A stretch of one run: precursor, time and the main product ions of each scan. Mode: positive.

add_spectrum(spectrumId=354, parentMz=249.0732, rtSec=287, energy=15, peaks=[(118.0392, 14), (120.0816, 13), (121.0645, 33), (125.0605, 28), (128.0620, 23), (132.9041, 79), (133.9113, 28), (147.9850, 32), (149.9075, 100), (150.9159, 32), (161.9035, 26), (167.9165, 57), (168.9290, 29), (170.0030, 19), (172.0856, 21), (173.0601, 38), (176.0573, 15), (178.9133, 17), (179.0093, 16), (180.0840, 15), (185.0951, 16), (186.8934, 29), (190.9304, 22), (192.0414, 26), (198.8626, 60), (203.1089, 18), (205.8641, 14), (230.0876, 16)])

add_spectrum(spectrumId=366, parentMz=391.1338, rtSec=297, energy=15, peaks=[(134.9848, 58), (147.0076, 40), (149.0190, 36), (155.9748, 35), (167.0371, 35), (171.9982, 33), (178.1194, 31), (188.0851, 100), (197.0956, 31), (198.1143, 43), (204.9238, 42), (206.0489, 49), (213.0230, 40), (213.8414, 40), (217.8275, 38), (233.1110, 36), (270.0098, 47), (296.9710, 55), (297.8642, 36), (304.3701, 85), (313.8339, 44), (318.1145, 42), (326.0066, 40), (331.1259, 67), (337.2737, 45), (356.9181, 35), (375.2196, 33), (391.1294, 90)])

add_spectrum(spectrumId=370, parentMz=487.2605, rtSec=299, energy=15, peaks=[(124.9934, 5), (137.0589, 3), (152.0727, 3), (166.9733, 7), (185.1311, 4), (188.0149, 4), (197.1904, 5), (199.0407, 6), (200.0108, 5), (212.9608, 5), (228.2354, 3), (235.1677, 5), (279.1292, 3), (293.1771, 4), (306.1151, 4), (308.0065, 5), (339.1537, 5), (366.4487, 4), (375.2028, 3), (400.9148, 4), (402.7908, 6), (408.7743, 5), (409.9689, 3), (427.1624, 4), (435.5332, 4), (441.2573, 5), (443.1793, 4), (487.2622, 100)])

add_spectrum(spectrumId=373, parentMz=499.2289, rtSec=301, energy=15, peaks=[(137.1241, 1), (165.1780, 1), (193.0189, 1), (265.3336, 1), (278.8828, 1), (299.1761, 1), (302.1659, 1), (305.0989, 1), (307.7433, 1), (309.1223, 1), (323.1569, 2), (325.0686, 1), (328.0023, 1), (374.8832, 1), (387.0402, 1), (394.3961, 1), (400.0879, 1), (413.7338, 1), (430.8997, 1), (431.7743, 1), (433.6720, 1), (437.5143, 1), (460.0714, 1), (468.8412, 1), (475.5655, 1), (476.1524, 1), (489.0160, 1), (499.2295, 100)])

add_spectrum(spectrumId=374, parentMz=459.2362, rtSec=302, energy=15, peaks=[(149.0970, 100), (165.0580, 69), (167.0901, 47), (197.0992, 46), (203.0327, 76), (221.1257, 43), (230.8115, 46), (231.0319, 60), (237.1041, 45), (239.1426, 69), (251.1740, 75), (255.1378, 69), (265.0972, 76), (269.0812, 45), (282.8554, 46), (289.1644, 48), (299.1839, 40), (317.3672, 52), (338.9214, 42), (346.0073, 59), (354.0666, 41), (361.0800, 47), (374.0573, 47), (391.8385, 51), (428.2224, 78), (428.2390, 63), (430.2281, 49), (436.2078, 63)])

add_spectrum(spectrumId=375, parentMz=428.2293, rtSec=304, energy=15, peaks=[(123.0572, 35), (126.1026, 21), (132.9930, 42), (135.1190, 38), (138.0164, 23), (145.0301, 21), (152.0512, 48), (172.0742, 21), (176.1143, 50), (181.0907, 28), (189.0261, 42), (189.9015, 30), (200.1030, 24), (212.8974, 27), (218.1704, 19), (218.9928, 30), (223.0690, 19), (252.1570, 27), (253.1410, 42), (267.1095, 44), (292.0073, 22), (299.1840, 26), (316.1412, 31), (327.2397, 76), (337.9806, 23), (355.1491, 30), (374.0629, 24), (428.2350, 100)])

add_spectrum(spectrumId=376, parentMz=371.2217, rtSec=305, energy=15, peaks=[(107.0494, 39), (107.0852, 41), (132.9705, 95), (133.0997, 78), (136.1147, 39), (141.9931, 68), (150.0126, 100), (171.1152, 54), (174.9854, 46), (183.1194, 51), (192.9230, 73), (193.0969, 44), (199.1462, 59), (205.9700, 46), (208.1153, 59), (211.1041, 90), (218.0010, 66), (251.0205, 80), (260.0732, 49), (266.7951, 73), (267.8522, 49), (268.9930, 41), (281.1632, 95), (294.0741, 49), (299.0840, 85), (324.8965, 56), (335.1498, 59), (355.0680, 85)])

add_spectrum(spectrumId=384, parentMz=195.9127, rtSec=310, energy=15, peaks=[(117.9612, 90), (128.0625, 62), (136.0177, 72), (138.9635, 100), (183.8146, 48)])

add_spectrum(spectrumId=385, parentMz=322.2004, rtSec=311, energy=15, peaks=[(106.0631, 18), (108.0820, 32), (112.9896, 17), (115.0528, 20), (121.9517, 26), (128.8735, 32), (133.9121, 34), (140.0807, 47), (148.9753, 18), (149.1482, 38), (157.1078, 21), (166.0848, 16), (167.8345, 26), (168.1012, 28), (172.8894, 25), (175.0745, 19), (175.8990, 28), (180.1010, 100), (192.0259, 46), (194.0896, 28), (197.0823, 20), (198.0302, 28), (200.9144, 27), (213.8900, 21), (247.0892, 16), (263.2650, 16), (303.0751, 25), (306.1947, 26)])

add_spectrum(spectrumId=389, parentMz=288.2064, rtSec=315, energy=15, peaks=[(110.9970, 19), (126.0998, 22), (129.0786, 13), (134.0849, 17), (134.1770, 14), (144.0894, 19), (144.1022, 54), (145.1063, 37), (146.1086, 17), (157.8937, 34), (164.0081, 27), (166.9354, 25), (173.8582, 16), (174.0131, 27), (176.9767, 13), (183.1144, 14), (188.1410, 31), (192.0933, 19), (205.8634, 14), (209.8783, 19), (211.1531, 15), (228.1279, 29), (229.1301, 22), (230.8938, 17), (239.2585, 16), (251.1389, 14), (260.8007, 19), (288.2067, 100)])

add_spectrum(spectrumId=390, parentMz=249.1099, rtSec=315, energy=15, peaks=[(121.9804, 16), (128.0582, 7), (128.0823, 9), (132.9035, 100), (133.1526, 10), (133.9107, 18), (134.0571, 8), (134.8961, 9), (135.0940, 14), (138.9699, 9), (145.0770, 8), (148.9223, 15), (149.9033, 14), (149.9078, 39), (150.0957, 9), (150.1433, 10), (150.9133, 18), (150.9507, 7), (151.9246, 9), (161.1107, 12), (164.9870, 8), (165.9204, 12), (167.9195, 19), (172.9354, 10), (175.0484, 16), (185.9221, 8), (190.9342, 27), (209.0875, 8)])

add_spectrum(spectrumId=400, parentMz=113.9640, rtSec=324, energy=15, peaks=[(104.5919, 100)])

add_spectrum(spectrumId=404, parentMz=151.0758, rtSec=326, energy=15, peaks=[(105.0702, 74), (107.0475, 71), (124.1602, 36), (131.0501, 28), (151.0772, 100)])

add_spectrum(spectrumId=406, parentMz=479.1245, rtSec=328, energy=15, peaks=[(130.9849, 47), (133.0644, 35), (144.1005, 37), (153.0229, 55), (163.9528, 37), (187.1081, 37), (199.8792, 37), (271.0458, 42), (282.1754, 68), (287.1506, 33), (290.0429, 33), (294.8583, 48), (303.0827, 37), (303.0940, 33), (303.1167, 37), (303.1534, 87), (305.1331, 37), (305.2095, 33), (322.1272, 37), (323.7963, 33), (337.0691, 38), (346.1007, 33), (377.0945, 33), (392.1040, 47), (433.1295, 37), (435.1785, 42), (456.3985, 35), (474.2244, 100)])

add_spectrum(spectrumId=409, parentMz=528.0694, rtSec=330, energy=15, peaks=[(151.0832, 32), (160.9698, 42), (190.0082, 31), (200.1240, 23), (219.0121, 24), (234.9167, 39), (247.0024, 48), (285.8542, 27), (299.1384, 27), (328.2349, 26), (335.0330, 70), (349.3746, 37), (353.0382, 28), (353.0487, 100), (354.0496, 67), (354.0576, 83), (355.0490, 25), (355.0583, 26), (383.1573, 56), (391.0317, 44), (403.1873, 38), (406.0380, 28), (407.0034, 42), (425.0667, 75), (464.1114, 33), (495.0067, 31), (510.1829, 51), (524.8268, 33)])

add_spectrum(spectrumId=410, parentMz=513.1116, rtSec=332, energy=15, peaks=[(105.0697, 46), (150.0847, 48), (160.9885, 39), (164.9898, 43), (179.0033, 44), (203.0669, 69), (223.0673, 39), (246.0677, 38), (255.0447, 64), (272.2443, 98), (285.1292, 43), (286.8999, 36), (290.9323, 43), (291.8675, 41), (301.0921, 39), (318.0683, 41), (320.8929, 38), (326.1642, 43), (332.3781, 59), (333.0105, 46), (338.1922, 100), (339.1426, 72), (353.0102, 43), (356.1175, 39), (373.4520, 82), (424.9760, 67), (445.3627, 44), (452.0339, 44)])

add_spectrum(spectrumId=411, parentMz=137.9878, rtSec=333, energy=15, peaks=[(100.9574, 100)])

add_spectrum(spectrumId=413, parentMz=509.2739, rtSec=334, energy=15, peaks=[(125.1020, 4), (126.1340, 4), (199.9818, 2), (202.1451, 3), (211.8714, 2), (235.1173, 2), (238.7390, 3), (258.7672, 4), (273.3138, 6), (282.0076, 2), (283.2705, 3), (297.1449, 3), (300.7605, 2), (327.2462, 2), (330.2623, 2), (337.9860, 2), (353.0600, 5), (353.0721, 2), (373.1074, 2), (393.9652, 2), (398.2004, 3), (398.7131, 3), (414.7914, 4), (416.0657, 2), (442.7434, 2), (470.2477, 2), (484.2017, 2), (509.2737, 100)])

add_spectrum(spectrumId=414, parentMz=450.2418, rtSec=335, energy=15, peaks=[(118.0888, 1), (131.0140, 2), (173.1165, 1), (186.1546, 2), (193.8335, 9), (218.0814, 1), (229.9802, 3), (255.2092, 2), (258.8278, 2), (275.1331, 3), (275.1596, 1), (276.1248, 2), (277.1444, 4), (277.1796, 4), (280.2659, 3), (307.8966, 1), (320.0398, 3), (334.1090, 2), (340.6739, 1), (350.1458, 1), (366.1544, 1), (374.0942, 1), (382.9425, 3), (434.0623, 1), (435.4036, 2), (437.2402, 2), (448.7311, 2), (450.2422, 100)])

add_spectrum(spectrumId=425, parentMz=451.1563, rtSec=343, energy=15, peaks=[(103.0560, 5), (123.0451, 7), (124.9877, 4), (128.1069, 5), (154.1196, 5), (176.8632, 4), (183.0493, 5), (199.0259, 5), (203.0747, 5), (231.7825, 4), (267.1199, 5), (268.0709, 5), (275.1241, 6), (275.1606, 9), (276.1589, 100), (277.1602, 6), (277.1749, 16), (278.1806, 8), (317.0983, 5), (363.1548, 4), (369.3032, 4), (398.3636, 5), (404.1536, 5)])

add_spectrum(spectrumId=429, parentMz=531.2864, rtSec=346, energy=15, peaks=[(120.0761, 1), (153.1290, 2), (180.1042, 1), (221.9736, 1), (225.0225, 1), (269.7263, 1), (280.8351, 2), (303.1013, 1), (311.9122, 2), (317.1245, 1), (318.1305, 3), (357.1326, 2), (357.1528, 3), (387.1452, 2), (392.3326, 2), (399.4412, 1), (425.9099, 2), (443.2090, 1), (444.2258, 1), (447.2090, 2), (473.1999, 1), (479.5363, 1), (484.6643, 2), (489.8216, 2), (497.4888, 1), (501.1824, 1), (508.2811, 2), (531.2854, 100)])

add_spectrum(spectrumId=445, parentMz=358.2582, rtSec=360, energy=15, peaks=[(118.0805, 7), (136.1222, 7), (144.0999, 9), (147.0453, 8), (147.9847, 20), (148.9905, 44), (150.0152, 8), (155.0872, 12), (157.1033, 18), (159.0478, 7), (163.0751, 7), (165.0706, 8), (180.1455, 8), (196.0219, 9), (207.0085, 10), (223.0643, 13), (227.1201, 8), (228.0260, 15), (240.1389, 9), (256.2281, 11), (266.9810, 9), (269.9962, 7), (277.0699, 8), (293.1022, 7), (316.1239, 100), (317.1225, 17), (332.1001, 19), (358.2531, 8)])

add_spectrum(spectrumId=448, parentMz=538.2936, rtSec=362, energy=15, peaks=[(110.0846, 1), (128.1040, 1), (131.8746, 1), (132.8604, 1), (155.8243, 1), (168.9049, 1), (186.0577, 1), (260.0691, 1), (314.0494, 1), (315.9941, 1), (316.1210, 1), (316.7509, 1), (317.1687, 1), (336.9606, 1), (365.1589, 1), (372.3463, 1), (389.1564, 1), (396.8932, 1), (404.1424, 1), (428.9561, 1), (434.0409, 1), (434.9432, 1), (465.1029, 1), (469.8734, 1), (503.1897, 1), (518.1958, 1), (530.4852, 1), (538.2941, 100)])

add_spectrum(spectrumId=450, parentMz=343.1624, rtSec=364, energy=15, peaks=[(105.0720, 36), (119.0865, 41), (121.0267, 42), (123.0438, 49), (124.9114, 43), (137.0998, 42), (143.0523, 30), (143.0882, 35), (148.0769, 44), (169.0347, 60), (171.0448, 41), (172.1186, 32), (177.0911, 44), (180.1411, 64), (187.0111, 46), (196.0955, 60), (200.0386, 35), (212.1483, 34), (216.0260, 31), (253.0565, 39), (257.0155, 32), (264.0890, 98), (264.1503, 39), (279.2586, 30), (294.2183, 46), (297.7218, 31), (325.1316, 34), (343.1635, 100)])

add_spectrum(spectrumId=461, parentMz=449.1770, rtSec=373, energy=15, peaks=[(105.0696, 22), (106.0724, 9), (119.0501, 9), (123.0442, 17), (141.0179, 8), (143.0575, 11), (145.0459, 7), (147.0452, 9), (152.1070, 14), (157.0936, 8), (158.1039, 8), (161.0603, 26), (170.0284, 13), (171.0425, 21), (179.1460, 8), (189.0547, 96), (190.0598, 10), (191.0754, 7), (255.2106, 11), (267.1106, 11), (272.1352, 12), (274.1420, 100), (274.1478, 56), (275.1266, 14), (275.1455, 20), (277.1187, 9), (277.1786, 12), (351.0827, 7)])

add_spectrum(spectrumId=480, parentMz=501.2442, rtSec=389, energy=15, peaks=[(163.0009, 19), (181.0105, 7), (199.0215, 69), (200.0240, 6), (229.1572, 11), (251.1803, 4), (287.2027, 11), (325.1570, 6), (325.2058, 6), (326.1720, 4), (327.1530, 4), (327.1925, 100), (328.1878, 4), (328.1968, 18), (501.2515, 4)])

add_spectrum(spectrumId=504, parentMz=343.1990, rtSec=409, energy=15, peaks=[(101.0435, 51), (105.0714, 42), (119.0865, 100), (125.0469, 40), (129.0694, 39), (137.9991, 67), (146.0716, 53), (149.0983, 75), (157.0999, 33), (183.0723, 47), (187.1128, 78), (195.1202, 49), (197.1093, 37), (201.1048, 82), (203.1058, 44), (206.1882, 35), (214.1701, 36), (217.1562, 62), (222.1965, 49), (237.1298, 71), (245.7785, 97), (267.1506, 49), (271.1479, 67), (276.2092, 51), (285.1635, 43), (300.1978, 36), (305.1713, 47), (343.1993, 51)])

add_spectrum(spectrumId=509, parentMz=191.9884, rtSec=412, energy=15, peaks=[(105.0495, 55), (110.9991, 19), (121.0611, 100), (128.0613, 18), (133.0342, 27), (135.0419, 53), (135.9323, 18), (145.0421, 51), (150.0510, 47), (152.0574, 60), (165.0707, 55), (178.0808, 19), (190.0800, 26)])

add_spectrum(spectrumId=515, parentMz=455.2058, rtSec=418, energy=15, peaks=[(117.0680, 30), (125.0701, 35), (130.0762, 37), (136.1197, 34), (137.0994, 29), (142.9373, 30), (149.1359, 63), (173.1364, 36), (175.0732, 62), (180.1020, 35), (186.0419, 41), (187.0282, 45), (209.1191, 30), (231.0640, 69), (239.1051, 52), (257.1462, 30), (278.1805, 100), (279.1565, 72), (281.1680, 87), (321.9568, 31), (337.2214, 43), (356.2205, 33), (357.8133, 44), (372.1989, 37), (372.8663, 47), (406.1920, 38), (419.2591, 33), (436.2774, 78)])

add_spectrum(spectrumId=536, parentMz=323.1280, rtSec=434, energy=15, peaks=[(107.0889, 52), (112.9865, 46), (122.0840, 70), (122.9746, 72), (123.0576, 61), (133.0766, 43), (135.0803, 76), (137.0265, 57), (143.0883, 67), (147.1118, 57), (147.9876, 46), (160.0760, 65), (161.1331, 54), (167.0835, 61), (190.1457, 50), (193.0981, 44), (215.0630, 57), (225.1614, 63), (231.0720, 57), (235.1044, 70), (243.8057, 48), (245.1924, 43), (254.2019, 46), (267.0991, 43), (278.1867, 100), (279.2097, 50), (290.1761, 52), (305.2096, 70)])

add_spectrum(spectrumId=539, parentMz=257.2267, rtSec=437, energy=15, peaks=[(107.0753, 27), (126.0474, 100), (131.0871, 29), (145.0854, 44), (154.8774, 42), (155.0879, 29), (156.8925, 27), (159.1185, 31), (161.0442, 62), (167.9194, 27), (169.8602, 40), (176.0819, 27), (201.1637, 33), (203.1447, 27), (221.1443, 27), (242.1277, 33)])

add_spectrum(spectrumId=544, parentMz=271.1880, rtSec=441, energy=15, peaks=[(105.0719, 9), (123.0136, 6), (129.1108, 8), (131.0866, 11), (145.0985, 9), (147.1189, 10), (150.9186, 11), (174.9214, 7), (184.1006, 10), (191.9388, 5), (192.9101, 6), (195.0912, 4), (196.1107, 5), (210.7914, 10), (216.1482, 12), (225.1612, 11), (234.9498, 5), (267.1451, 9), (271.1877, 100)])

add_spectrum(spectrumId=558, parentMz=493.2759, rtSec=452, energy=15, peaks=[(122.0022, 4), (167.0060, 5), (170.0530, 4), (193.0065, 7), (199.8288, 4), (203.1447, 4), (206.0426, 4), (226.0410, 4), (248.8512, 4), (287.1629, 4), (325.0778, 6), (340.2067, 5), (346.2390, 6), (374.1026, 5), (397.0773, 4), (417.2623, 4), (419.2686, 4), (420.1127, 4), (425.0143, 4), (431.7422, 4), (434.0893, 4), (455.0734, 6), (460.3233, 5), (462.1688, 4), (471.0653, 4), (475.2649, 91), (476.2675, 36), (493.2750, 100)])

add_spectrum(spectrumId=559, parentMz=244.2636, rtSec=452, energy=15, peaks=[(107.0594, 58), (108.0455, 33), (120.0834, 65), (123.1206, 47), (133.0669, 33), (134.9777, 72), (140.0878, 33), (148.0740, 37), (149.9937, 42), (152.0614, 53), (168.0816, 70), (180.0614, 47), (183.0701, 70), (184.9646, 88), (197.0421, 65), (204.1135, 40), (215.8892, 51), (216.7603, 100)])

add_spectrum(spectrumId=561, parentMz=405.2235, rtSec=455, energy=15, peaks=[(122.9749, 9), (129.0748, 8), (135.9833, 14), (147.0796, 13), (159.1153, 8), (161.0968, 10), (171.1179, 15), (171.9910, 13), (173.1323, 12), (183.9949, 9), (193.0152, 9), (197.0955, 26), (213.0915, 14), (227.0147, 9), (241.0286, 22), (263.0953, 11), (325.7932, 18), (347.1127, 11), (381.9604, 21), (387.2143, 15), (389.2209, 11), (405.2266, 100)])

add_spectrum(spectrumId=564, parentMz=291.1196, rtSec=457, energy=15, peaks=[(120.8847, 32), (132.0880, 35), (149.1096, 33), (171.0108, 58), (173.0876, 30), (183.0907, 25), (186.0898, 47), (201.0908, 43), (206.1274, 50), (207.8847, 62), (229.0889, 23), (243.9974, 37), (245.0197, 32), (249.0321, 30), (249.1872, 38), (252.0464, 38), (255.1050, 35), (258.7336, 27), (277.7741, 30), (284.2571, 100)])

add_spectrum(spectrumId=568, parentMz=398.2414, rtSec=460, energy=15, peaks=[(398.2412, 100)])

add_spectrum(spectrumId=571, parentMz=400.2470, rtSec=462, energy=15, peaks=[(107.0504, 13), (133.1043, 35), (140.0066, 12), (142.0788, 20), (143.0444, 27), (145.1010, 25), (149.0610, 19), (165.0656, 18), (185.1345, 27), (190.1178, 16), (203.1415, 20), (211.0216, 12), (220.0708, 21), (227.1071, 15), (234.8458, 15), (249.1141, 17), (255.1270, 13), (266.0503, 18), (275.1124, 13), (275.1547, 16), (279.0253, 26), (279.0669, 12), (293.1441, 16), (328.1438, 26), (355.2122, 12), (355.8130, 12), (374.7348, 20), (400.2460, 100)])

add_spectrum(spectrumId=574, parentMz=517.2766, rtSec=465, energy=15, peaks=[(123.0444, 22), (142.9372, 31), (199.0178, 20), (200.8615, 36), (217.1773, 20), (222.9083, 31), (229.0409, 28), (253.1933, 52), (259.1362, 32), (277.0711, 20), (278.0915, 20), (289.1418, 30), (310.9279, 22), (314.1349, 29), (341.2135, 31), (341.2438, 100), (341.2500, 52), (342.2567, 20), (343.2310, 23), (355.7954, 25), (364.3859, 40), (391.7218, 27), (397.1687, 37), (422.7508, 24), (433.2974, 24), (444.1974, 25), (451.2807, 51), (459.2553, 32)])

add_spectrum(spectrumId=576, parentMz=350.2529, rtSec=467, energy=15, peaks=[(107.0521, 34), (115.0569, 16), (115.0902, 31), (115.0954, 100), (116.0569, 19), (116.0981, 49), (131.0048, 30), (133.1021, 33), (173.0789, 34), (174.0661, 20), (193.0215, 31), (208.0907, 17), (215.0709, 26), (242.1404, 41), (258.0755, 41), (270.1440, 21), (312.1293, 21), (335.1920, 25), (350.2519, 16)])

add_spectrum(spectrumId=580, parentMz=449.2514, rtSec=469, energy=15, peaks=[(159.0829, 27), (163.0579, 35), (169.0485, 25), (196.1951, 27), (225.0962, 15), (232.9611, 14), (233.1241, 21), (238.8742, 17), (241.0454, 20), (244.8792, 16), (266.8585, 15), (321.6906, 22), (326.2784, 19), (330.1508, 14), (347.1452, 14), (348.1466, 21), (351.4310, 19), (361.1965, 14), (367.2605, 41), (409.1664, 18), (409.1781, 81), (410.1662, 21), (410.1778, 50), (431.2368, 30), (431.2795, 24), (432.2290, 15), (449.2478, 65), (449.2563, 100)])

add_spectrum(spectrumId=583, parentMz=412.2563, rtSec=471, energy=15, peaks=[(102.1398, 2), (108.1204, 2), (129.1480, 2), (170.9235, 2), (176.0916, 2), (184.9472, 3), (209.1284, 2), (212.2711, 2), (229.7486, 3), (262.0188, 2), (262.9756, 2), (265.1426, 3), (283.1820, 2), (285.8784, 3), (296.0104, 2), (313.1011, 4), (320.3445, 2), (329.1866, 2), (345.3934, 2), (348.9688, 6), (365.0580, 4), (365.2903, 2), (367.7778, 2), (380.7580, 3), (391.0685, 2), (398.0491, 2), (398.3936, 2), (412.2553, 100)])

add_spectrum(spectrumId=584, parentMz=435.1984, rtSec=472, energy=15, peaks=[(135.0152, 68), (139.0085, 100), (142.0330, 38), (147.0663, 78), (181.0445, 30), (206.0814, 34), (210.0349, 32), (239.1034, 32), (247.0804, 32), (249.0425, 44), (282.8756, 48), (302.8123, 28), (307.1942, 28), (321.0022, 44), (321.1430, 30), (322.8555, 64), (329.8478, 54), (337.8824, 42), (352.3412, 44), (352.8979, 62), (371.8670, 34), (376.8900, 76), (382.7593, 68), (390.2752, 30), (390.2914, 70), (403.8161, 50), (420.3908, 34)])

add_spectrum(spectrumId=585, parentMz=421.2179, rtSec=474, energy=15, peaks=[(165.0336, 44), (183.0458, 38), (184.8871, 46), (195.9502, 38), (200.0390, 38), (212.2373, 51), (222.9089, 100), (229.0884, 92), (263.9432, 41), (264.1491, 56), (266.0851, 38), (337.1687, 59), (389.0941, 38), (416.0962, 38)])

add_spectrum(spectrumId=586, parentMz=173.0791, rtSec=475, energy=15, peaks=[(128.0520, 83), (131.0877, 100), (132.0567, 100), (135.0939, 80), (148.0807, 48), (162.1178, 40)])

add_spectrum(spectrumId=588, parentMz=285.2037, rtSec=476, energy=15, peaks=[(104.0927, 7), (109.0770, 7), (109.1020, 8), (122.0938, 8), (133.1578, 8), (153.9502, 12), (154.8749, 8), (160.0804, 15), (167.8865, 8), (180.9463, 8), (209.1170, 9), (213.7733, 9), (213.9763, 8), (215.8905, 8), (217.8814, 9), (221.7405, 8), (222.9756, 9), (225.9336, 9), (230.2885, 7), (238.2023, 9), (253.2878, 9), (257.2294, 10), (264.8236, 8), (266.0469, 19), (271.2335, 15), (276.3236, 8), (280.9409, 14), (285.2025, 100)])

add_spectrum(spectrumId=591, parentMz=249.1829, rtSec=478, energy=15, peaks=[(107.0856, 63), (122.0601, 96), (124.0895, 52), (129.9550, 56), (149.9067, 52), (168.9082, 100), (196.0569, 52), (205.1713, 67), (208.1344, 85)])

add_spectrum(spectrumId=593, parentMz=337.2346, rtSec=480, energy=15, peaks=[(118.0729, 32), (121.0860, 38), (139.0047, 39), (155.1455, 46), (164.0706, 65), (169.9280, 33), (178.1972, 36), (180.9982, 51), (182.0655, 82), (184.0379, 83), (188.1256, 40), (206.8058, 37), (245.7703, 45), (253.2507, 34), (259.7559, 34), (260.1787, 82), (273.8773, 75), (274.8514, 48), (282.0965, 37), (301.8142, 40), (309.7237, 34), (315.7240, 34), (322.8379, 46), (323.1554, 60), (323.1790, 48), (326.2212, 34), (332.8327, 37), (337.2354, 100)])

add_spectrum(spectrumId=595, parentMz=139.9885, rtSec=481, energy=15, peaks=[(100.2601, 100)])

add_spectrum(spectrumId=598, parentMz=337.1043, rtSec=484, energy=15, peaks=[(102.8745, 42), (116.8884, 59), (142.8908, 41), (158.9340, 76), (169.1013, 96), (199.2343, 52), (202.9017, 63), (206.8118, 45), (221.8821, 77), (224.1227, 44), (232.8571, 41), (249.0958, 52), (259.0279, 58), (261.2655, 68), (269.0480, 49), (271.9695, 90), (288.3119, 59), (288.9699, 49), (295.1997, 41), (297.0906, 100), (297.8951, 52), (308.1878, 51), (308.3697, 77), (309.3516, 46), (311.2417, 48), (315.7601, 59), (319.9087, 48), (334.2090, 41)])

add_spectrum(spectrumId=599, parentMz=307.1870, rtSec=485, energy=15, peaks=[(115.0924, 55), (129.0715, 72), (159.0893, 64), (170.1525, 40), (172.8907, 66), (187.1814, 36), (198.1192, 36), (210.8799, 53), (216.2071, 38), (219.1167, 32), (224.9579, 64), (245.1466, 30), (269.1097, 68), (275.7781, 94), (280.3171, 47), (283.1982, 85), (302.7852, 100)])

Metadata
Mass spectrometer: Waters SYNAPT G2-S
